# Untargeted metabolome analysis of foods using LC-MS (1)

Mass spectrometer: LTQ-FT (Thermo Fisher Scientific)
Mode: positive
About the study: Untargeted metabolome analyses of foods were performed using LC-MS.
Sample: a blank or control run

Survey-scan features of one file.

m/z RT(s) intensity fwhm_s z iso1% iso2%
373.240 3691 2.1e3 44 - - -
750.983 3693 3.1e3 306 - - -
346.258 3693 2.5e3 21 - - -
396.259 3695 2.9e3 21 - - -
552.436 3695 2.5e3 10 - - -
376.233 3695 2.4e3 42 - - -
448.258 3695 2.3e3 72 - - -
613.811 3697 4.2e3 40 - - -
552.429 3697 3.2e3 11 - - -
392.228 3697 3.0e3 21 - - -
394.596 3697 2.7e3 15 - - -
440.267 3699 3.1e3 13 - - -
357.245 3703 2.9e3 21 - - -
1110.192 3707 2.8e3 48 - - -
343.266 3707 2.7e3 29 - - -
1381.092 3707 2.5e3 14 - - -
387.219 3707 2.2e3 40 - - -
357.245 3713 2.8e3 14 - - -
392.264 3713 2.7e3 60 - - -
279.159 3713 2.2e3 31 - - -
355.229 3715 3.9e3 40 - - -
690.551 3715 3.5e3 16 - - -
392.228 3717 3.2e3 22 - - -
364.269 3717 2.7e3 58 - - -
789.199 3717 2.7e3 12 - - -
360.238 3719 3.2e3 14 - - -
396.259 3721 3.5e3 23 - - -
392.287 3721 2.9e3 58 - - -
613.811 3721 2.8e3 12 - - -
789.183 3723 2.6e3 16 - - -
837.208 3723 2.5e3 418 - - -
426.288 3723 2.5e3 84 - - -
327.271 3723 2.3e3 10 - - -
343.266 3724 2.6e3 29 - - -
394.591 3724 2.2e3 17 - - -
396.259 3726 3.0e3 8 - - -
1110.164 3726 2.3e3 22 - - -
613.817 3730 3.6e3 49 - - -
690.538 3730 3.4e3 22 - - -
422.256 3730 3.4e3 72 - - -
364.269 3730 2.5e3 18 - - -
1381.028 3730 2.4e3 16 - - -
394.601 3730 2.4e3 26 - - -
325.210 3733 2.7e3 39 - - -
357.245 3734 3.3e3 22 - - -
408.277 3734 2.6e3 41 - - -
341.250 3736 2.5e3 20 - - -
483.720 3736 2.5e3 68 - - -
373.240 3736 2.1e3 41 - - -
613.800 3738 3.1e3 30 - - -
552.427 3738 2.3e3 35 - - -
325.201 3738 2.1e3 30 - - -
690.523 3740 3.2e3 24 - - -
266.232 3740 3.1e3 45 - - -
396.259 3744 3.2e3 18 - - -
364.269 3744 2.9e3 14 - - -
198.185 3744 2.8e3 29 - - -
346.258 3746 2.4e3 41 - - -
249.206 3748 3.7e3 89 - - -
408.277 3748 2.7e3 24 - - -
343.266 3748 2.7e3 10 - - -
458.278 3748 2.2e3 37 - - -
747.862 3748 2.2e3 199 - - -
279.159 3748 2.1e3 51 - - -
360.238 3750 3.4e3 53 - - -
334.186 3750 3.0e3 16 - - -
387.219 3750 2.2e3 26 - - -
789.177 3750 2.1e3 14 - - -
519.335 3750 2.1e3 60 - - -
424.955 3752 2.5e3 29 - - -
392.287 3754 3.6e3 29 - - -
325.210 3754 2.8e3 30 - - -
1381.030 3756 2.6e3 37 - - -
357.245 3758 3.2e3 35 - - -
359.261 3758 3.1e3 34 - - -
343.266 3758 2.5e3 12 - - -
392.227 3758 2.3e3 14 - - -
424.962 3758 2.2e3 10 - - -
394.605 3758 2.1e3 12 - - -
1110.123 3760 2.7e3 25 - - -
552.442 3760 2.5e3 20 - - -
396.259 3762 3.0e3 21 - - -
552.436 3762 2.5e3 35 - - -
440.267 3766 4.2e3 51 - - -
690.520 3766 3.4e3 13 - - -
844.081 3766 2.4e3 201 - - -
346.258 3766 2.2e3 25 - - -
670.708 3768 2.4e3 416 - - -
613.805 3770 4.0e3 13 - - -
690.529 3770 4.0e3 6 - - -
394.594 3770 3.0e3 19 - - -
424.945 3770 2.6e3 25 - - -
360.238 3771 3.5e3 29 - - -
392.228 3771 2.7e3 30 - - -
343.266 3773 3.1e3 13 - - -
440.267 3773 3.0e3 8 - - -
480.704 3775 2.4e3 199 - - -
518.586 3777 2.6e3 417 - - -
266.232 3777 2.2e3 38 - - -
387.219 3777 2.1e3 39 - - -
